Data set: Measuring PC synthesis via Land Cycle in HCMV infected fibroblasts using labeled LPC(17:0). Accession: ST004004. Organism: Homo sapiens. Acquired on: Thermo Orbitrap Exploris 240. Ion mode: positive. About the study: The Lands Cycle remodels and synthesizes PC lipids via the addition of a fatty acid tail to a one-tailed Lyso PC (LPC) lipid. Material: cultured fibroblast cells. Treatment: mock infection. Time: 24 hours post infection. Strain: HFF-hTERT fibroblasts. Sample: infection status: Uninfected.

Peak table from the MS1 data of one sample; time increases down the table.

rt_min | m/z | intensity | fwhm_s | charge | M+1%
2.22 | 688.1993 | 9.7e4 | 7 | - | -
2.23 | 423.0477 | 1.8e5 | 30 | - | -
2.24 | 791.1580 | 7.0e5 | 23 | 1 | 45
2.24 | 602.4472 | 2.5e5 | 18 | - | -
2.25 | 617.4663 | 9.6e5 | 28 | 1 | 23
2.25 | 387.0976 | 3.6e5 | 28 | - | -
2.25 | 208.2060 | 1.5e5 | 32 | - | -
2.25 | 537.1655 | 8.8e4 | 14 | - | -
2.26 | 486.2122 | 4.4e5 | 13 | - | -
2.26 | 599.4359 | 1.9e5 | 21 | - | -
2.26 | 717.0304 | 1.5e5 | 5 | - | -
2.26 | 436.2177 | 1.2e5 | 17 | - | -
2.27 | 488.1913 | 2.5e5 | 17 | - | -
2.27 | 687.1694 | 1.6e5 | 9 | - | -
2.27 | 608.1759 | 1.5e5 | 23 | - | -
2.27 | 469.0435 | 1.1e5 | 13 | - | -
2.28 | 644.1453 | 7.0e5 | 31 | 1 | 32
2.28 | 622.1621 | 7.0e5 | 24 | 1 | 23
2.28 | 903.2681 | 5.5e5 | 8 | 1 | 49
2.28 | 995.3670 | 4.1e5 | 17 | - | -
2.28 | 471.1647 | 2.2e5 | 12 | - | -
2.28 | 341.0656 | 1.9e5 | 12 | - | -
2.28 | 834.2393 | 1.8e5 | 6 | - | -
2.28 | 418.2588 | 1.5e5 | 9 | - | -
2.28 | 277.1796 | 1.5e5 | 9 | - | -
2.29 | 625.2376 | 1.8e5 | 6 | - | -
2.29 | 723.2840 | 1.6e5 | 15 | - | -
2.29 | 768.9723 | 1.1e5 | 3 | - | -
2.30 | 1234.2045 | 4.1e5 | 22 | 1 | 73
2.30 | 709.0162 | 2.5e5 | 8 | - | -
2.32 | 1027.2262 | 3.6e5 | 10 | 1 | 59
2.32 | 580.1423 | 3.1e5 | 28 | - | -
2.32 | 481.2104 | 1.7e5 | 27 | - | -
2.32 | 875.2587 | 1.4e5 | 33 | - | -
2.32 | 777.0041 | 1.3e5 | 2 | - | -
2.32 | 745.1727 | 1.3e5 | 17 | - | -
2.32 | 510.3586 | 8.7e4 | 6 | - | -
2.33 | 210.1933 | 3.0e5 | 39 | - | -
2.33 | 1219.2687 | 3.0e5 | 21 | 1 | 87
2.33 | 996.3702 | 2.4e5 | 9 | - | -
2.33 | 905.2735 | 1.3e5 | 6 | - | -
2.33 | 1191.2148 | 1.2e5 | 11 | - | -
2.34 | 298.2741 | 2.5e5 | 9 | - | -
2.34 | 427.1387 | 2.0e5 | 13 | - | -
2.34 | 715.0327 | 1.6e5 | 16 | - | -
2.34 | 269.1280 | 9.9e4 | 18 | - | -
2.35 | 307.2479 | 5.9e5 | 29 | - | -
2.35 | 636.2075 | 5.0e5 | 7 | - | -
2.35 | 874.2551 | 2.6e5 | 19 | - | -
2.35 | 598.1710 | 2.6e5 | 15 | - | -
2.35 | 676.2385 | 2.0e5 | 4 | - | -
2.35 | 245.0508 | 1.4e5 | 6 | - | -
2.35 | 399.2646 | 1.4e5 | 8 | - | -
2.35 | 487.2153 | 1.3e5 | 16 | - | -
2.35 | 284.2947 | 1.3e5 | 31 | - | -
2.35 | 645.1091 | 1.2e5 | 8 | - | -
2.36 | 682.2127 | 3.8e5 | 15 | - | -
2.36 | 660.4894 | 2.1e5 | 27 | - | -
2.36 | 1040.2817 | 1.8e5 | 8 | - | -
2.36 | 617.0914 | 1.6e5 | 16 | - | -
2.36 | 791.0443 | 1.4e5 | 12 | - | -
2.36 | 1287.1420 | 1.3e5 | 6 | - | -
2.36 | 710.0196 | 1.2e5 | 6 | - | -
2.36 | 296.2583 | 1.0e5 | 25 | - | -
2.38 | 766.9748 | 1.4e5 | 16 | - | -
2.38 | 762.2198 | 1.2e5 | 11 | - | -
2.39 | 1233.2014 | 5.4e5 | 24 | - | -
2.39 | 602.1241 | 2.6e5 | 33 | - | -
2.39 | 523.3790 | 1.2e5 | 21 | - | -
2.39 | 783.0180 | 8.8e4 | 23 | - | -
2.39 | 237.1121 | 8.5e4 | 6 | - | -
2.40 | 616.0932 | 4.4e5 | 36 | - | -
2.40 | 533.1443 | 1.1e5 | 9 | - | -
2.40 | 663.0929 | 9.5e4 | 25 | - | -
2.41 | 722.2804 | 4.3e5 | 18 | - | -
2.41 | 367.2380 | 3.8e5 | 20 | 1 | 30
2.41 | 444.1653 | 3.2e5 | 22 | 1 | 32
2.41 | 683.2161 | 1.6e5 | 13 | - | -
2.41 | 641.1951 | 1.4e5 | 4 | - | -
2.41 | 1221.2749 | 1.1e5 | 4 | - | -
2.41 | 849.0023 | 9.0e4 | 4 | - | -
2.42 | 719.0443 | 3.1e5 | 33 | 1 | 54
2.42 | 612.1820 | 2.9e5 | 18 | - | -
2.42 | 308.2512 | 1.6e5 | 27 | - | -
2.42 | 855.0202 | 1.1e5 | 13 | - | -
2.42 | 214.9177 | 9.3e4 | 4 | - | -
2.43 | 797.0612 | 2.3e5 | 33 | - | -
2.43 | 355.0700 | 1.5e5 | 23 | - | -
2.43 | 371.1012 | 1.4e5 | 6 | - | -
2.43 | 250.1860 | 9.3e4 | 9 | - | -
2.44 | 274.0943 | 2.0e5 | 8 | - | -
2.45 | 729.0737 | 4.5e5 | 38 | - | -
2.45 | 793.0485 | 1.1e5 | 11 | - | -
2.46 | 662.0895 | 3.7e5 | 33 | - | -
2.46 | 721.0419 | 1.5e5 | 13 | - | -
2.47 | 711.0136 | 1.8e5 | 4 | - | -
2.47 | 1295.1727 | 1.1e5 | 4 | - | -
2.47 | 237.1121 | 8.5e4 | 5 | - | -
2.48 | 293.1747 | 2.5e5 | 21 | - | -
2.48 | 458.2918 | 1.4e5 | 11 | - | -
2.48 | 531.2415 | 8.3e4 | 6 | - | -
2.49 | 787.0326 | 2.0e5 | 16 | 1 | 43
2.49 | 651.0572 | 1.9e5 | 30 | - | -
2.49 | 1237.2111 | 1.6e5 | 23 | - | -
2.50 | 859.0319 | 1.3e5 | 13 | - | -
2.50 | 768.9725 | 8.8e4 | 11 | - | -
2.51 | 637.1905 | 1.1e5 | 5 | - | -
2.51 | 687.1695 | 8.2e4 | 6 | - | -
2.51 | 1285.1410 | 8.2e4 | 4 | - | -
2.52 | 710.0189 | 1.0e5 | 8 | - | -
2.52 | 652.0604 | 9.6e4 | 5 | - | -
2.53 | 1238.2155 | 8.6e4 | 10 | - | -
2.53 | 470.3476 | 8.0e4 | 5 | - | -
2.55 | 661.0866 | 1.0e6 | 36 | - | -
2.55 | 641.1953 | 9.2e4 | 7 | - | -
2.55 | 399.2647 | 7.9e4 | 6 | - | -
2.56 | 667.1035 | 6.4e5 | 39 | - | -
2.56 | 685.0972 | 1.3e5 | 8 | - | -
2.56 | 613.1815 | 1.0e5 | 11 | - | -
2.56 | 309.2052 | 7.6e4 | 6 | - | -
2.56 | 469.0439 | 7.5e4 | 9 | - | -
2.57 | 730.0773 | 1.9e5 | 16 | - | -
2.57 | 734.5531 | 1.2e5 | 14 | - | -
2.57 | 1288.1463 | 8.0e4 | 3 | - | -
2.58 | 533.1441 | 9.6e4 | 11 | - | -
2.58 | 735.0911 | 9.4e4 | 16 | - | -
2.58 | 669.1093 | 8.4e4 | 18 | - | -
2.59 | 772.9896 | 8.6e4 | 6 | - | -
2.59 | 719.0677 | 8.5e4 | 19 | - | -
2.60 | 914.3228 | 3.4e5 | 14 | - | -
2.60 | 665.2424 | 2.6e5 | 8 | - | -
2.60 | 637.2107 | 1.9e5 | 11 | - | -
2.60 | 650.2226 | 1.8e5 | 13 | - | -
2.60 | 454.2969 | 1.1e5 | 13 | - | -
2.60 | 530.2380 | 9.9e4 | 11 | - | -
2.60 | 404.2066 | 9.8e4 | 12 | - | -
2.60 | 482.3278 | 8.2e4 | 10 | - | -
2.60 | 1295.1731 | 8.0e4 | 11 | - | -
2.61 | 273.0910 | 6.6e5 | 50 | - | -
2.61 | 221.1172 | 1.2e5 | 28 | - | -
2.61 | 798.0642 | 1.0e5 | 11 | - | -
2.61 | 1260.2212 | 9.6e4 | 10 | - | -
2.62 | 732.5468 | 8.5e5 | 18 | 1 | 43
2.62 | 466.3143 | 1.0e5 | 11 | - | -
2.62 | 526.3163 | 7.9e4 | 5 | - | -
2.64 | 832.2371 | 6.2e5 | 27 | - | -
2.64 | 688.1993 | 1.2e5 | 12 | - | -
2.64 | 835.2382 | 1.0e5 | 21 | - | -
2.64 | 725.0624 | 8.0e4 | 18 | - | -
2.65 | 664.2388 | 6.2e5 | 9 | - | -
2.65 | 621.1725 | 3.3e5 | 7 | - | -
2.65 | 277.1797 | 1.6e5 | 25 | - | -
2.65 | 484.2542 | 1.5e5 | 16 | - | -
2.65 | 272.1071 | 8.8e4 | 22 | - | -
2.66 | 855.0200 | 1.2e5 | 4 | - | -
2.66 | 793.0496 | 8.9e4 | 8 | - | -
2.68 | 270.2427 | 1.2e5 | 16 | - | -
2.68 | 525.3789 | 9.4e4 | 9 | - | -
2.68 | 516.2435 | 8.4e4 | 21 | - | -
2.68 | 1188.2970 | 7.7e4 | 17 | - | -
2.69 | 835.1845 | 8.5e5 | 23 | 1 | 51
2.69 | 332.3313 | 3.5e5 | 44 | - | -
2.69 | 833.2402 | 2.5e5 | 29 | - | -
2.69 | 390.1700 | 2.2e5 | 12 | 1 | 34
2.69 | 436.2693 | 2.0e5 | 21 | 1 | 23
2.69 | 915.3260 | 1.7e5 | 12 | - | -
2.69 | 1066.2976 | 1.5e5 | 6 | 1 | 77
2.69 | 478.3159 | 1.5e5 | 11 | - | -
2.69 | 616.1766 | 1.4e5 | 33 | 1 | 44
2.69 | 418.2587 | 1.3e5 | 7 | - | -
2.69 | 409.0797 | 8.9e4 | 6 | - | -
2.70 | 668.1071 | 2.5e5 | 19 | - | -
2.70 | 240.2322 | 9.4e4 | 18 | - | -
2.70 | 1424.3689 | 8.3e4 | 4 | - | -
2.71 | 865.0490 | 1.1e5 | 18 | - | -
2.71 | 1232.3258 | 8.5e4 | 5 | - | -
2.73 | 684.0938 | 2.9e5 | 42 | - | -
2.74 | 468.3679 | 1.2e5 | 12 | - | -
2.74 | 214.9176 | 1.0e5 | 35 | - | -
2.74 | 223.0637 | 1.0e5 | 19 | - | -
2.74 | 333.3346 | 9.2e4 | 37 | - | -
2.76 | 237.1849 | 1.4e5 | 28 | - | -
2.77 | 251.2005 | 9.0e4 | 37 | - | -
2.77 | 254.2479 | 8.2e4 | 7 | - | -
2.78 | 641.1041 | 1.0e5 | 31 | - | -
2.81 | 870.2967 | 1.0e5 | 14 | - | -
2.82 | 200.2009 | 4.0e5 | 40 | - | -
2.82 | 791.5919 | 9.8e4 | 14 | - | -
2.88 | 201.2042 | 7.7e4 | 39 | - | -
2.89 | 790.5889 | 2.2e5 | 24 | - | -
2.97 | 374.3630 | 1.2e5 | 62 | 1 | 31
3.07 | 345.1850 | 4.3e5 | 42 | 1 | 27
3.07 | 752.5162 | 1.9e5 | 25 | 1 | 46
3.07 | 796.5423 | 1.4e5 | 22 | - | -
3.07 | 251.1430 | 1.0e5 | 31 | - | -
3.10 | 708.4898 | 1.7e5 | 32 | - | -
3.15 | 383.2042 | 6.4e5 | 31 | 1 | 20
3.15 | 259.1540 | 2.4e5 | 31 | - | -
3.15 | 362.2256 | 1.7e5 | 32 | - | -
3.16 | 1028.2302 | 1.1e5 | 35 | 1 | 44
3.18 | 1022.2714 | 6.2e5 | 35 | 1 | 57
3.18 | 709.4932 | 8.6e4 | 19 | - | -
3.19 | 665.4669 | 9.6e4 | 19 | - | -
3.19 | 357.1472 | 7.8e4 | 48 | 1 | 19
3.20 | 636.2078 | 2.6e5 | 32 | 1 | 39
3.24 | 1027.2267 | 1.6e5 | 34 | - | -
3.24 | 641.1632 | 9.0e4 | 36 | - | -
3.26 | 399.2508 | 3.3e5 | 26 | 1 | 21
3.26 | 620.4371 | 1.9e5 | 33 | 1 | 41
3.26 | 462.3426 | 1.5e5 | 19 | - | -
3.27 | 361.2222 | 7.3e5 | 31 | - | -
3.27 | 664.4634 | 2.2e5 | 32 | - | -
3.27 | 576.4109 | 1.9e5 | 30 | 1 | 36
3.27 | 848.6310 | 7.6e4 | 20 | - | -
3.32 | 532.3845 | 1.4e5 | 33 | 1 | 33
3.39 | 488.3584 | 7.5e4 | 30 | - | -
3.46 | 279.2319 | 1.2e5 | 84 | - | -
3.47 | 468.3086 | 2.5e5 | 45 | - | -
3.55 | 282.2791 | 1.1e5 | 61 | - | -
3.56 | 807.1324 | 1.1e5 | 39 | - | -
3.58 | 288.9220 | 1.4e5 | 136 | - | -
3.58 | 371.1628 | 1.1e5 | 57 | - | -
3.65 | 500.2773 | 1.1e5 | 58 | - | -
3.73 | 1215.3169 | 1.2e5 | 47 | - | -
3.87 | 1214.3132 | 2.1e5 | 32 | - | -
4.00 | 426.2181 | 7.5e4 | 22 | - | -
4.06 | 528.2723 | 9.6e4 | 31 | 1 | 30
4.07 | 494.3242 | 9.9e5 | 45 | - | -
4.07 | 403.2328 | 4.7e5 | 22 | 1 | 27
4.07 | 425.2147 | 3.3e5 | 23 | - | -
4.07 | 280.2635 | 2.2e5 | 35 | - | -
4.07 | 504.3532 | 2.1e5 | 8 | 1 | 30
4.07 | 298.2741 | 1.3e5 | 33 | - | -
4.13 | 495.3276 | 2.6e5 | 44 | - | -
4.14 | 522.3192 | 2.0e5 | 29 | 1 | 42
4.15 | 329.1596 | 1.7e5 | 21 | - | -
4.15 | 302.3053 | 1.3e5 | 29 | 1 | 19
4.15 | 870.2972 | 1.3e5 | 26 | 1 | 52
4.16 | 619.4036 | 9.9e4 | 23 | - | -
4.19 | 545.3432 | 3.0e5 | 21 | - | -
4.19 | 385.1786 | 1.1e5 | 28 | 1 | 31
4.20 | 546.2568 | 2.8e5 | 30 | - | -
4.20 | 618.4001 | 2.4e5 | 36 | - | -
4.20 | 623.3554 | 1.1e5 | 18 | 1 | 37
4.23 | 482.3242 | 1.8e5 | 32 | - | -
4.25 | 361.2738 | 4.3e5 | 21 | 1 | 25
4.25 | 385.2739 | 2.9e5 | 21 | - | -
4.25 | 294.1522 | 7.7e4 | 22 | - | -
4.26 | 1175.2422 | 8.9e5 | 16 | 1 | 70
4.26 | 548.2749 | 3.9e5 | 27 | - | -
4.26 | 525.2781 | 2.0e5 | 25 | - | -
4.26 | 402.3579 | 1.4e5 | 22 | - | -
4.26 | 547.2601 | 9.4e4 | 20 | - | -
4.26 | 608.2272 | 8.1e4 | 17 | 1 | 39
4.28 | 570.2566 | 1.5e5 | 28 | 1 | 36
4.29 | 526.2929 | 9.7e5 | 28 | 1 | 35
4.29 | 1177.2485 | 2.6e5 | 15 | 1 | 30
4.29 | 508.3397 | 2.1e5 | 21 | - | -
4.29 | 372.1594 | 2.0e5 | 17 | 1 | 23
4.29 | 1406.3560 | 1.8e5 | 15 | 1 | 87
4.29 | 360.3625 | 1.7e5 | 21 | - | -
4.29 | 732.5469 | 7.8e4 | 14 | - | -
4.29 | 558.4207 | 7.7e4 | 7 | - | -
4.30 | 544.3397 | 9.1e5 | 26 | - | -
4.30 | 568.3397 | 3.1e5 | 20 | 1 | 36
4.30 | 313.2737 | 1.6e5 | 30 | 1 | 26
4.30 | 581.3088 | 8.5e4 | 21 | - | -
4.31 | 524.2747 | 6.7e5 | 28 | - | -
4.31 | 572.3347 | 4.9e5 | 20 | 1 | 30
4.31 | 400.3422 | 1.6e5 | 21 | - | -
4.31 | 1062.3391 | 1.2e5 | 16 | - | -
4.31 | 999.1737 | 9.9e4 | 15 | - | -
4.31 | 325.1587 | 8.0e4 | 19 | - | -
4.31 | 447.4236 | 7.9e4 | 21 | - | -
4.32 | 311.1794 | 2.7e5 | 20 | - | -
4.32 | 549.2782 | 1.3e5 | 19 | - | -
4.33 | 229.2355 | 1.7e5 | 20 | - | -
4.33 | 390.1701 | 1.2e5 | 17 | - | -
4.33 | 312.1828 | 1.1e5 | 19 | - | -
4.38 | 273.0910 | 5.4e5 | 18 | - | -
4.38 | 600.4679 | 1.7e5 | 14 | 1 | 28
4.38 | 596.3350 | 1.6e5 | 16 | - | -
4.38 | 644.4943 | 1.2e5 | 14 | - | -
4.38 | 575.2550 | 8.4e4 | 16 | - | -
4.39 | 531.2909 | 3.4e5 | 19 | - | -
4.39 | 555.2914 | 2.6e5 | 21 | - | -
4.39 | 390.2721 | 7.6e4 | 17 | - | -
4.40 | 387.2895 | 1.7e5 | 21 | - | -
4.40 | 688.5207 | 9.4e4 | 12 | 1 | 45
4.41 | 542.3218 | 1.2e5 | 23 | 1 | 30
4.43 | 530.2877 | 1.1e6 | 20 | - | -
4.43 | 228.2322 | 1.0e6 | 21 | - | -
4.43 | 554.2879 | 8.1e5 | 20 | - | -
4.43 | 389.2688 | 2.2e5 | 20 | - | -
4.43 | 317.1809 | 8.4e4 | 14 | - | -
4.44 | 552.2696 | 4.4e5 | 20 | - | -
4.44 | 576.2697 | 2.8e5 | 20 | 1 | 29
4.44 | 512.4155 | 2.0e5 | 13 | - | -
4.44 | 598.2514 | 1.5e5 | 18 | - | -
4.45 | 274.0944 | 1.2e5 | 20 | - | -
4.46 | 574.2517 | 2.5e5 | 20 | - | -
4.47 | 550.2906 | 2.6e5 | 18 | 1 | 38
4.47 | 553.2732 | 1.4e5 | 19 | - | -
4.47 | 337.1563 | 1.3e5 | 14 | - | -
4.47 | 572.2726 | 1.1e5 | 18 | - | -
4.48 | 528.3087 | 6.0e5 | 20 | - | -
4.49 | 446.4205 | 2.6e5 | 19 | - | -
4.49 | 556.4417 | 1.7e5 | 14 | - | -
4.49 | 478.3294 | 1.3e5 | 8 | - | -
4.49 | 711.4079 | 1.1e5 | 15 | - | -
4.49 | 702.5363 | 9.7e4 | 22 | - | -
4.49 | 1365.3388 | 9.5e4 | 6 | - | -
4.50 | 547.3585 | 2.3e5 | 16 | - | -
4.50 | 612.3865 | 9.3e4 | 4 | - | -
4.50 | 399.3580 | 8.2e4 | 19 | - | -
4.51 | 529.3119 | 1.8e5 | 21 | - | -
4.51 | 346.3317 | 1.4e5 | 21 | - | -
4.51 | 580.2922 | 1.3e5 | 14 | - | -
4.52 | 706.4526 | 4.5e5 | 11 | 1 | 44
4.52 | 519.3251 | 3.4e5 | 16 | - | -
4.52 | 476.2748 | 2.1e5 | 14 | 1 | 27
4.52 | 586.3094 | 1.4e5 | 17 | 1 | 24
4.52 | 483.2717 | 1.1e5 | 32 | - | -
4.53 | 454.2928 | 3.7e5 | 16 | 1 | 30
4.53 | 416.2950 | 1.8e5 | 12 | - | -
4.53 | 690.4575 | 1.4e5 | 13 | 1 | 49
4.53 | 438.3789 | 1.1e5 | 29 | - | -
4.53 | 482.2879 | 1.1e5 | 13 | - | -
4.53 | 479.3199 | 8.9e4 | 8 | - | -
4.53 | 581.3642 | 8.0e4 | 18 | - | -
4.53 | 520.3632 | 7.7e4 | 16 | - | -
4.54 | 649.4269 | 4.0e5 | 16 | 1 | 21
4.54 | 285.2424 | 2.1e5 | 14 | 1 | 20
4.54 | 696.4444 | 1.9e5 | 16 | 1 | 41
4.54 | 614.4839 | 1.6e5 | 14 | - | -
4.54 | 468.3894 | 1.5e5 | 11 | - | -
4.54 | 502.3525 | 1.4e5 | 14 | - | -
4.54 | 610.3717 | 9.0e4 | 8 | - | -
4.54 | 624.3871 | 7.5e4 | 25 | - | -
4.55 | 296.2947 | 8.3e4 | 8 | - | -
4.55 | 689.4252 | 7.9e4 | 10 | - | -
4.56 | 402.3943 | 8.0e5 | 17 | 1 | 25
4.56 | 546.3556 | 7.2e5 | 16 | - | -
4.56 | 358.3680 | 5.0e5 | 15 | - | -
4.56 | 325.2350 | 2.5e5 | 15 | - | -
4.56 | 580.3609 | 2.4e5 | 19 | - | -
4.56 | 426.3580 | 1.8e5 | 12 | - | -
4.56 | 656.4135 | 1.3e5 | 12 | - | -
4.56 | 424.3634 | 1.0e5 | 11 | - | -
4.56 | 380.3371 | 7.8e4 | 12 | - | -
4.57 | 648.4236 | 1.1e6 | 20 | - | -
4.57 | 608.3923 | 1.1e6 | 15 | - | -
4.57 | 1362.3294 | 9.7e5 | 13 | 1 | 69
4.57 | 524.3348 | 8.2e5 | 14 | 1 | 26
4.57 | 504.3086 | 6.7e5 | 15 | - | -
4.57 | 594.3765 | 4.6e5 | 14 | 1 | 36
4.57 | 828.2499 | 3.0e5 | 10 | 1 | 48
4.57 | 363.2893 | 2.7e5 | 14 | 1 | 26
4.57 | 526.4310 | 1.9e5 | 23 | - | -
4.57 | 336.3261 | 1.8e5 | 15 | 1 | 33
4.57 | 570.4578 | 1.8e5 | 25 | - | -
4.57 | 384.3836 | 1.5e5 | 14 | - | -
4.57 | 598.3508 | 1.4e5 | 15 | 1 | 47
4.57 | 658.5099 | 1.3e5 | 24 | - | -
4.57 | 746.5622 | 7.5e4 | 21 | - | -
4.58 | 1367.2857 | 2.5e5 | 14 | 1 | 84
4.59 | 557.3070 | 1.4e5 | 13 | - | -
4.59 | 571.3586 | 1.1e5 | 22 | - | -
4.59 | 498.2568 | 9.5e4 | 18 | - | -
4.60 | 833.2053 | 1.5e5 | 11 | - | -
4.60 | 321.2401 | 1.3e5 | 18 | - | -
4.60 | 251.0468 | 1.1e5 | 12 | - | -
4.61 | 578.2856 | 1.4e5 | 13 | 1 | 35
4.62 | 319.2843 | 1.2e5 | 13 | - | -
4.62 | 491.3607 | 8.9e4 | 15 | - | -
4.62 | 602.2738 | 7.7e4 | 11 | - | -
4.64 | 339.2894 | 6.3e5 | 14 | 1 | 22
4.64 | 622.4081 | 5.4e5 | 21 | - | -
4.64 | 556.3036 | 3.8e5 | 14 | - | -
4.64 | 570.3555 | 3.6e5 | 23 | - | -
4.64 | 609.3958 | 3.6e5 | 14 | 1 | 17
4.64 | 343.2116 | 2.8e5 | 9 | 1 | 21
4.64 | 505.3119 | 2.2e5 | 14 | - | -
4.64 | 1555.3738 | 2.0e5 | 8 | 1 | 51
4.64 | 444.3318 | 1.8e5 | 11 | - | -
4.64 | 365.1935 | 1.7e5 | 12 | - | -
4.64 | 616.4628 | 9.1e4 | 11 | - | -
4.64 | 363.3106 | 8.1e4 | 6 | - | -
4.64 | 394.3529 | 8.0e4 | 21 | - | -
4.64 | 415.2843 | 7.8e4 | 16 | - | -
4.65 | 341.3050 | 2.0e5 | 15 | - | -
4.65 | 612.3249 | 1.2e5 | 13 | - | -
4.65 | 548.3518 | 7.9e4 | 5 | - | -
4.65 | 572.4366 | 7.5e4 | 18 | - | -
4.66 | 620.3922 | 4.2e5 | 13 | 1 | 39
4.67 | 623.4113 | 2.2e5 | 26 | - | -
4.67 | 606.3765 | 2.1e5 | 18 | - | -
4.67 | 359.3715 | 1.5e5 | 13 | - | -
4.67 | 243.2512 | 1.4e5 | 17 | - | -
4.67 | 652.4185 | 1.4e5 | 16 | - | -
